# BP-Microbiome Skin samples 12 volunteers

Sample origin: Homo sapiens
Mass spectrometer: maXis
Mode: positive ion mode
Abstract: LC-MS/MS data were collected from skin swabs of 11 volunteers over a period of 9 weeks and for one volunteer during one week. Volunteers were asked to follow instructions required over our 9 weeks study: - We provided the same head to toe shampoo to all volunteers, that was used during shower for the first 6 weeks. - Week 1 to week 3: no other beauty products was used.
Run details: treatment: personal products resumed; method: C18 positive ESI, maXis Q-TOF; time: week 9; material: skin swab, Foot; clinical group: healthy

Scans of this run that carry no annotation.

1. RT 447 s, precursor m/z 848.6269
123.0415;13,
123.0834;17,
133.0857;28,
177.1115;12,
184.0756;14,
193.1222;19,
201.1068;11,
209.1151;12,
216.9223;15,
227.1979;14,
237.1446;13,
241.1409;15,
245.1352;14,
293.2146;13,
295.1649;14,
299.1846;13,
300.1998;14,
304.9336;11,
336.9869;18,
353.2535;13,
371.2276;15,
377.1108;15,
399.2374;14,
466.3415;13,
470.2461;12,
513.2606;16,
520.3285;12,
552.3442;14,
589.4977;16,
695.4586;13,
709.5792;16,
755.0142;17,
807.9891;16,
812.5334;14,
832.5905;12,
848.6275;100

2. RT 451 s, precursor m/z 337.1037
99.0433;52,
106.9030;68,
120.9053;26,
184.9855;56,
197.1514;17,
224.7444;17,
268.2597;42,
282.0588;5,
288.2657;41,
303.3075;33,
321.2710;48,
335.1828;43,
337.1022;100

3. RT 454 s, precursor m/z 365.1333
99.0789;14,
107.0922;16,
120.0022;36,
151.0946;100,
151.1155;40,
159.1168;47,
170.1987;34,
172.0711;36,
177.0057;52,
179.0906;31,
193.0919;32,
204.0749;39,
241.1780;30,
259.1312;38,
271.2572;31,
277.1859;31,
296.8648;34,
307.1733;36,
316.7479;30,
317.2009;32,
319.2787;53,
323.2745;45,
326.2072;43,
337.2024;20,
340.0337;41,
341.1894;54,
347.2831;40,
347.3248;31,
348.2796;9,
363.2582;48

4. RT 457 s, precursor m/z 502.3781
89.0595;14,
97.0669;13,
133.0909;18,
195.1163;9,
197.1123;12,
213.1443;10,
217.1213;11,
228.9570;14,
231.1339;13,
243.1422;14,
256.2335;13,
282.2491;14,
293.2314;11,
294.2195;11,
296.8646;12,
298.8579;12,
313.2758;8,
321.8663;10,
395.2197;12,
405.3666;39,
410.2309;13,
411.3187;9,
422.3885;17,
427.3240;10,
442.2875;9,
443.1617;11,
464.8041;9,
467.3333;12,
482.3586;10,
483.4332;12,
484.3865;10,
487.3398;11,
488.0774;10,
499.3673;11,
500.3495;10,
502.3765;100

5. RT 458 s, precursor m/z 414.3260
101.0835;16,
109.1032;15,
123.1187;13,
140.0700;14,
161.1291;3,
163.1516;17,
199.1438;4,
200.8672;11,
217.1917;10,
221.9133;8,
231.2126;17,
278.8928;11,
282.2793;11,
300.8994;10,
344.8488;8,
364.3804;8,
368.3299;12,
373.3179;6,
394.2206;14,
395.2633;6,
396.3671;15,
400.9511;9,
412.2104;13,
412.4445;5,
414.3257;100

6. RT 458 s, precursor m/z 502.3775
82.0959;15,
94.9052;11,
147.1126;13,
155.1002;19,
158.0853;19,
159.1142;23,
181.0860;11,
195.1052;22,
195.1275;15,
215.1254;19,
218.9854;30,
222.9570;13,
237.0894;13,
276.8615;20,
281.1748;16,
284.9072;20,
294.3287;35,
297.1182;17,
321.2497;11,
325.2635;5,
357.2438;22,
361.2074;15,
367.3463;21,
405.3506;45,
406.3508;22,
408.7668;13,
422.3908;17,
422.4276;21,
425.3006;15,
439.3952;15,
447.4196;20,
468.3554;18,
470.3352;13,
482.3500;15,
499.3764;11,
502.3804;100

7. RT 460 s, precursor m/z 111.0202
97.5140;61,
98.5158;52,
99.5113;43,
99.6119;21,
100.0156;57,
108.5184;100,
109.5168;24

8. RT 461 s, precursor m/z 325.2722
115.0735;34,
125.1319;27,
158.0803;33,
218.0392;28,
223.2420;28,
238.1896;17,
256.8896;16,
261.0258;25,
263.2337;31,
274.8277;22,
309.2323;27,
313.1141;12,
325.2697;100

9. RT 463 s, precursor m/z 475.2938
108.0964;38,
153.0128;50,
154.0498;50,
158.9638;44,
177.1114;52,
185.1370;46,
209.2242;34,
219.1384;48,
251.0453;81,
251.1959;35,
252.0588;85,
269.0679;40,
270.0699;51,
293.6844;36,
307.1066;93,
313.2724;49,
325.1308;44,
334.2918;44,
353.2198;32,
357.2739;41,
363.1753;100,
364.1844;32,
380.9112;38,
412.3234;55,
419.2389;44,
420.2220;47,
424.1822;33,
429.8757;35,
439.2869;37,
440.7589;49,
472.3606;35,
472.3995;53,
473.2727;56,
473.3285;32,
473.3635;44,
475.2916;45

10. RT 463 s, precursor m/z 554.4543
89.0604;37,
90.9748;37,
113.1348;100,
117.0889;40,
127.1480;40,
131.0668;37,
133.0870;40,
181.1207;40,
184.0729;45,
184.8883;44,
189.7720;40,
223.1559;35,
249.1302;37,
260.8716;34,
284.1829;34,
292.2690;52,
298.8717;48,
310.2713;37,
311.2596;38,
313.2724;57,
315.3271;37,
320.9078;33,
327.2059;33,
387.2888;35,
415.2105;37,
463.3654;33,
471.3502;33,
476.3004;37,
506.3707;35,
506.8629;42,
507.3483;48,
510.4163;39,
537.4334;67,
538.4326;33,
539.4495;32,
546.8775;44

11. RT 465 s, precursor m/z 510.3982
83.0497;39,
88.9874;45,
89.0612;51,
99.1166;27,
118.0935;30,
125.0964;33,
131.1079;38,
151.1009;33,
157.1196;35,
162.1452;44,
163.0755;45,
183.2110;36,
195.2081;27,
217.0132;37,
239.1541;28,
249.1304;30,
256.0366;32,
269.1366;38,
271.2683;36,
284.1831;33,
301.2708;37,
371.1818;28,
381.3228;28,
417.3767;30,
427.3327;31,
433.6929;33,
450.2881;28,
456.3151;37,
465.3662;46,
469.3501;32,
475.7673;32,
493.4069;67,
494.4080;49,
505.3785;30,
508.3682;28,
510.4008;100

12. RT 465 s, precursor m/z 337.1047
181.0807;29,
200.8561;26,
220.8576;27,
221.8928;25,
306.8983;31,
320.8653;28,
337.1053;100

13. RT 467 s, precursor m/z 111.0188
101.1175;19,
107.0099;100

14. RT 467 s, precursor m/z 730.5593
122.1061;20,
123.0812;20,
131.0668;17,
133.0862;32,
155.1794;15,
158.9688;16,
161.1190;16,
175.1328;19,
177.1034;17,
187.0896;17,
231.0645;16,
266.1606;17,
273.0297;22,
290.1284;14,
311.2898;35,
312.3091;18,
324.8333;17,
333.1769;16,
372.9684;19,
404.3616;17,
472.3131;19,
480.8100;17,
487.2478;17,
500.3541;19,
519.2661;16,
588.3687;16,
603.8268;20,
614.4587;14,
662.3576;16,
687.2156;15,
710.4371;15,
713.5459;32,
724.0020;18,
724.1197;19,
728.8026;18,
730.5621;100

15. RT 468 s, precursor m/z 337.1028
80.9453;68,
168.1301;57,
190.9047;67,
196.8640;67,
199.1634;62,
216.9222;67,
218.9883;63,
231.1188;74,
246.9667;51,
265.2500;59,
268.8461;51,
322.2159;51,
334.3099;33,
335.2629;82,
337.1046;100

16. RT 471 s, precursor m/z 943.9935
153.0889;28,
175.1117;28,
203.1528;28,
233.1905;27,
239.1230;41,
251.1296;36,
283.1716;28,
293.1327;26,
299.1844;28,
300.9854;36,
316.2242;56,
373.6903;43,
397.8877;30,
465.2971;34,
469.7242;31,
473.2897;28,
495.0852;29,
519.3627;32,
531.1259;36,
568.3806;28,
577.6121;32,
587.0720;30,
667.4473;28,
669.3644;28,
691.4847;33,
695.4895;32,
724.8738;41,
750.5030;30,
878.5505;38,
898.3229;28,
934.0021;26,
939.5917;28,
941.5406;29,
941.6118;32,
942.4843;37,
943.9944;100

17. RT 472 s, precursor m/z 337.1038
107.0839;41,
151.0958;30,
163.1515;45,
218.8706;32,
234.8327;7,
237.2913;21,
251.2367;19,
257.2464;30,
266.2383;28,
267.1700;41,
291.2433;27,
305.6697;24,
310.0156;4,
313.1948;24,
320.2847;20,
335.2082;17,
335.3065;24,
337.1036;100

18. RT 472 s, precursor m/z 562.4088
135.1167;35,
137.1359;55,
165.1636;39,
177.1616;42,
185.0937;44,
203.1046;39,
215.1165;38,
227.1797;38,
236.1658;36,
239.1753;44,
253.1340;37,
278.2158;44,
283.2753;46,
287.1596;37,
301.2165;33,
305.1711;33,
307.7970;36,
327.3244;37,
347.2079;42,
370.2742;37,
379.3490;46,
381.3340;36,
412.3352;43,
425.3291;47,
428.1420;39,
433.2495;35,
467.3576;38,
483.3441;62,
484.3601;40,
485.3636;52,
486.3728;59,
502.3836;41,
527.3804;84,
543.6186;47,
559.4166;100,
560.4205;45

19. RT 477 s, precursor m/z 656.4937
113.0544;32,
113.1348;32,
140.0740;31,
147.1054;43,
155.1076;31,
159.0841;32,
171.1751;28,
175.0933;25,
206.8959;27,
227.1798;37,
271.2571;32,
281.1882;26,
283.2052;31,
357.3415;29,
367.2738;32,
395.2159;22,
427.3159;23,
437.2269;24,
455.3555;31,
475.3681;29,
482.4897;26,
517.3263;34,
518.2129;27,
521.2220;22,
539.2477;22,
561.1906;32,
588.8317;29,
590.1783;32,
611.4614;27,
620.4207;26,
627.2975;26,
635.1588;27,
637.2899;24,
639.4999;25,
642.4239;39,
656.4934;100

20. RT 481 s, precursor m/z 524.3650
97.0651;18,
100.0787;17,
133.0840;21,
143.1065;23,
147.0982;24,
155.1002;23,
175.0592;29,
177.1142;32,
183.1221;18,
209.0748;20,
209.1496;21,
211.0935;41,
211.1293;23,
218.1978;28,
247.1418;23,
257.2466;19,
267.2386;27,
275.1146;23,
277.1362;23,
285.2899;24,
310.2784;20,
311.2948;24,
314.2867;26,
335.2486;29,
359.1891;24,
381.3318;31,
383.3401;31,
439.2246;22,
441.3495;18,
447.1886;17,
463.3271;18,
489.3547;24,
507.4258;23,
521.3460;39,
522.3475;29,
524.3671;100

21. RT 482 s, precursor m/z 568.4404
85.1021;84,
88.0858;88,
95.0525;74,
115.9624;80,
117.0567;99,
117.0911;70,
133.0865;87,
141.1632;65,
177.1127;100,
225.0219;59,
257.2500;80,
261.8972;81,
265.2504;75,
278.3058;61,
280.2692;64,
281.2118;62,
302.2737;59,
304.8575;68,
310.2892;67,
329.3060;71,
339.2755;75,
355.1993;75,
360.7583;64,
380.2678;58,
475.7241;67,
488.3021;70,
523.4170;81,
524.4089;65,
526.3455;81,
535.4189;67,
539.4973;70,
549.4193;59,
550.4600;83,
551.4013;70,
565.4091;64,
566.3691;78

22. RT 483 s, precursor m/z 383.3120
97.0632;64,
98.1020;79,
107.0861;96,
243.0681;70,
249.2183;34,
255.0928;16,
255.1690;77,
256.9663;63,
292.8745;47,
297.1288;53,
311.2458;69,
312.8190;81,
327.2135;70,
337.2646;40,
338.3424;61,
339.1840;57,
359.1140;51,
359.1802;70,
366.3833;56,
381.3022;100

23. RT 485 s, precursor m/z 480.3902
89.0579;59,
97.0984;49,
109.1012;65,
113.1327;51,
125.0942;49,
133.0864;62,
151.0960;58,
161.0815;60,
182.0316;42,
189.1565;79,
190.0077;69,
193.1195;50,
216.9283;31,
218.1391;57,
218.9238;40,
225.1083;43,
227.1261;58,
229.1558;34,
239.1544;51,
239.2278;34,
240.8509;36,
311.3088;40,
330.1325;33,
379.2836;61,
391.3330;39,
397.2936;46,
435.3624;100,
436.3640;82,
436.4087;46,
443.4007;33,
458.2491;44,
461.3438;53,
463.2630;40,
463.3896;38,
464.3928;33,
480.3888;44

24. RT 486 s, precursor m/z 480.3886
89.0642;63,
95.0835;50,
125.0938;58,
127.1077;70,
133.0887;66,
140.0694;62,
163.1465;48,
165.1561;66,
171.1010;48,
187.0653;59,
189.0826;59,
221.1412;49,
231.0344;43,
232.1386;67,
233.1725;43,
239.1448;57,
261.2829;48,
264.2055;47,
319.8156;48,
340.8259;55,
351.7010;56,
358.7899;49,
388.8711;71,
398.3442;59,
413.1878;49,
422.3665;72,
429.3650;83,
431.8194;62,
435.3675;76,
436.3659;97,
452.7717;48,
461.2541;50,
463.3769;47,
463.3982;44,
477.3337;47,
480.3955;100

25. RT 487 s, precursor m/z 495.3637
99.1185;10,
125.0919;6,
131.0714;10,
177.1592;7,
183.1786;9,
189.1100;8,
193.1168;7,
206.1162;10,
209.1295;8,
225.1083;8,
226.9493;8,
249.1366;9,
254.0650;8,
288.1748;11,
342.8585;10,
355.3191;7,
365.1476;10,
377.2809;9,
402.0865;8,
413.3062;7,
426.8437;10,
434.9978;10,
437.3061;8,
438.2461;7,
439.3705;7,
440.3252;7,
441.3645;9,
455.1140;8,
457.3815;7,
472.2227;9,
479.3974;7,
490.4171;11,
492.3207;7,
493.3534;7,
493.3895;7,
495.3658;100

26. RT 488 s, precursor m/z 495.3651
133.0887;29,
136.0728;35,
158.9613;30,
159.1117;32,
177.1168;40,
191.1356;28,
191.1768;28,
237.1446;26,
242.8511;23,
286.8332;21,
324.8084;20,
329.3167;17,
351.3059;15,
358.0071;27,
365.2994;28,
381.2816;57,
404.7657;14,
412.8969;34,
433.1837;12,
437.2479;23,
440.3502;16,
444.3304;40,
457.1136;28,
457.3587;26,
463.3485;24,
479.1422;15,
481.3683;30,
485.2842;19,
489.4138;15,
492.3515;28,
492.4309;22,
493.3488;22,
495.3605;100

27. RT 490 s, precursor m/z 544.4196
111.0807;37,
125.0920;27,
158.9665;27,
171.0583;29,
177.1619;24,
189.1156;34,
189.1676;29,
193.1142;27,
201.1183;28,
201.1747;48,
219.1652;26,
227.1266;96,
243.1240;26,
245.1375;100,
247.2327;54,
255.1922;31,
265.2505;39,
274.1562;33,
332.6623;38,
339.3026;26,
341.2962;25,
357.1429;34,
407.3177;27,
407.3498;25,
429.2665;30,
450.3427;27,
450.3650;28,
463.4018;27,
468.3517;30,
473.5328;35,
507.3774;47,
509.3761;80,
510.3821;31,
510.4548;26,
529.3646;33,
541.3786;33

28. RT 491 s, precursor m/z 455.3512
95.0486;76,
95.0874;44,
120.9864;77,
121.0607;43,
121.0979;41,
137.1356;42,
162.1351;50,
164.1537;44,
177.1248;59,
179.1801;61,
186.1394;38,
199.1412;40,
201.1661;43,
215.1518;59,
216.9342;40,
217.1919;50,
218.1627;41,
242.1980;44,
243.2076;71,
245.1958;46,
261.9325;40,
277.1860;36,
279.2019;48,
282.8142;44,
293.2863;46,
297.2556;37,
305.2116;58,
314.8192;49,
322.7947;43,
332.1729;53,
332.8834;54,
377.3183;58,
395.3291;46,
438.3452;100,
440.3671;52,
453.3475;39

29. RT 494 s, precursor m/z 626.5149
117.0899;59,
123.0811;74,
133.0863;76,
133.1115;92,
140.0669;92,
144.0783;93,
154.1286;73,
177.1246;80,
179.1117;61,
193.1497;70,
194.1483;74,
232.1686;55,
241.2488;84,
273.2184;62,
276.8282;70,
292.8366;81,
299.2960;69,
320.8684;78,
344.8634;61,
351.1640;58,
359.3244;82,
365.1016;70,
380.2982;95,
439.3533;57,
495.2179;72,
525.7929;92,
534.4480;80,
575.4498;58,
580.6403;65,
583.0811;65,
591.3183;61,
605.4591;57,
609.4899;95,
624.3334;59,
624.4625;57,
624.5122;100

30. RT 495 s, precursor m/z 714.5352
99.1184;43,
129.0874;38,
133.0840;34,
134.0857;31,
141.1583;31,
155.1741;38,
186.1120;44,
212.0371;39,
226.9431;38,
233.0843;39,
257.2464;38,
271.2689;34,
289.2148;34,
295.2022;56,
305.1729;42,
324.1886;36,
379.2368;33,
404.3374;34,
415.2306;44,
424.3457;40,
453.3171;37,
483.3632;55,
514.9460;37,
537.0938;37,
562.4437;36,
573.4011;43,
587.8333;44,
619.4751;35,
643.2300;34,
669.5135;47,
677.4479;34,
701.7263;37,
711.4492;35,
711.6030;34,
712.4836;37,
714.5370;100

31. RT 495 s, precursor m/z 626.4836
97.1002;23,
119.0870;27,
133.0863;27,
151.1472;26,
177.1140;29,
179.1330;28,
185.1370;31,
185.8870;25,
191.1519;37,
219.1325;20,
234.9820;20,
252.2366;22,
255.2639;20,
277.1989;25,
283.1683;21,
313.2688;21,
325.2777;28,
332.8105;23,
338.1555;25,
338.7992;21,
352.1446;25,
355.6524;21,
371.2274;21,
425.3497;26,
440.6795;20,
443.2497;29,
464.7099;21,
493.3441;20,
537.4303;28,
577.9133;25,
581.4672;20,
581.8051;29,
609.4981;33,
623.5242;22,
624.4702;24,
626.4758;100

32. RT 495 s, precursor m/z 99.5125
97.0082;47,
99.5107;100

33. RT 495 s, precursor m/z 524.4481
89.0604;100,
90.0631;41,
95.0873;48,
122.0314;36,
133.0857;64,
136.1214;42,
145.0894;48,
149.0939;38,
179.0692;41,
184.8855;40,
194.1207;39,
223.0667;41,
227.2337;33,
235.9215;44,
252.8761;45,
271.1653;56,
271.2308;51,
283.1858;36,
285.2461;41,
285.2696;36,
300.0619;39,
311.1753;41,
313.3075;41,
338.2286;47,
371.2695;45,
388.8513;41,
407.3090;39,
413.2805;41,
431.7571;37,
457.2833;36,
463.3567;33,
468.2908;36,
507.3626;33,
507.4246;96,
509.1702;39,
509.4188;51

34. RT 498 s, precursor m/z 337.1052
95.0861;36,
125.0918;33,
154.9863;36,
184.8936;28,
190.9486;3,
263.0982;14,
300.9648;14,
319.2788;55,
337.1051;100

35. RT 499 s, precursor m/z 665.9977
103.0799;61,
117.0867;80,
138.9024;67,
157.1319;85,
173.1156;88,
173.1365;95,
186.1202;68,
199.0989;64,
200.0875;74,
201.9279;76,
219.0677;70,
234.1782;92,
265.2630;61,
282.2859;73,
293.2293;73,
299.7246;82,
323.2959;98,
328.2603;88,
349.2632;83,
409.2049;65,
411.2986;76,
443.3627;64,
447.3060;76,
453.2961;61,
484.2597;64,
504.3283;82,
520.3736;98,
532.8042;80,
612.5776;73,
621.9913;98,
623.3157;65,
656.9731;79,
663.4562;73,
664.4465;77,
664.4824;64,
666.0001;100

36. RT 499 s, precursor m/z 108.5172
98.0144;62,
100.5088;41,
108.5143;100

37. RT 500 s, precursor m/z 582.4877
89.0605;40,
90.9748;40,
99.1166;35,
133.0887;31,
170.1987;45,
177.1115;44,
184.8911;28,
189.1292;59,
211.2449;28,
223.1501;32,
239.1540;32,
243.9335;29,
259.1216;43,
283.0414;29,
295.1855;41,
312.2706;35,
315.2951;36,
326.8358;36,
343.2635;33,
355.2367;29,
359.0498;38,
363.0726;29,
383.3618;57,
384.3722;72,
410.2272;29,
447.9120;30,
448.9434;33,
502.6961;32,
535.8834;38,
537.4399;82,
537.7303;30,
545.4701;35,
564.5347;39,
565.4713;51,
566.4682;29,
582.4927;100

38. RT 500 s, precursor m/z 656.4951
93.0725;66,
139.1111;54,
164.1129;47,
173.1366;40,
175.1013;74,
189.1219;51,
209.1295;45,
211.1438;39,
216.1969;42,
227.1201;49,
229.0806;45,
235.1651;50,
244.1850;50,
261.2122;43,
275.2531;44,
279.0224;39,
287.1498;44,
303.9348;42,
311.2141;41,
313.2701;100,
315.3025;53,
328.8407;50,
350.6543;83,
383.1979;86,
399.2296;50,
459.3008;39,
460.7036;59,
483.3681;80,
575.4743;50,
613.4641;38,
638.3094;46,
639.4580;56,
640.3702;37,
640.4457;61,
641.4371;39,
644.6785;43

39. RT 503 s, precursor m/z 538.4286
89.0623;41,
118.1021;46,
127.1435;43,
133.0818;54,
135.1168;42,
140.0646;48,
147.1161;36,
149.0988;36,
177.1088;47,
195.1219;32,
255.1306;37,
271.3238;40,
283.2220;55,
303.1969;43,
304.2917;35,
312.1686;44,
325.2742;34,
327.2060;35,
329.3166;40,
329.3526;38,
333.1806;39,
341.3141;43,
351.9656;45,
397.3330;41,
401.3333;45,
405.2776;58,
419.3078;53,
423.3106;33,
449.3771;75,
454.6940;35,
516.2599;38,
521.3745;57,
521.4380;100,
523.4165;36,
535.4323;42,
538.4285;95

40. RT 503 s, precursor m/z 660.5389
83.0315;31,
88.0484;24,
97.0670;27,
109.0970;32,
157.1195;25,
179.1411;24,
185.8844;30,
190.1145;32,
223.1321;32,
223.1737;34,
227.1290;30,
257.2402;24,
269.1723;36,
307.2080;30,
313.2720;100,
315.2741;28,
320.8706;25,
321.2034;29,
343.9045;32,
355.2177;46,
369.2653;27,
421.3435;29,
422.3459;26,
423.3163;40,
427.3571;27,
437.3475;26,
438.3375;31,
468.3705;27,
469.3756;29,
507.4024;45,
507.4807;30,
508.3993;31,
605.5231;30,
640.4807;34,
646.4208;32,
658.4598;32
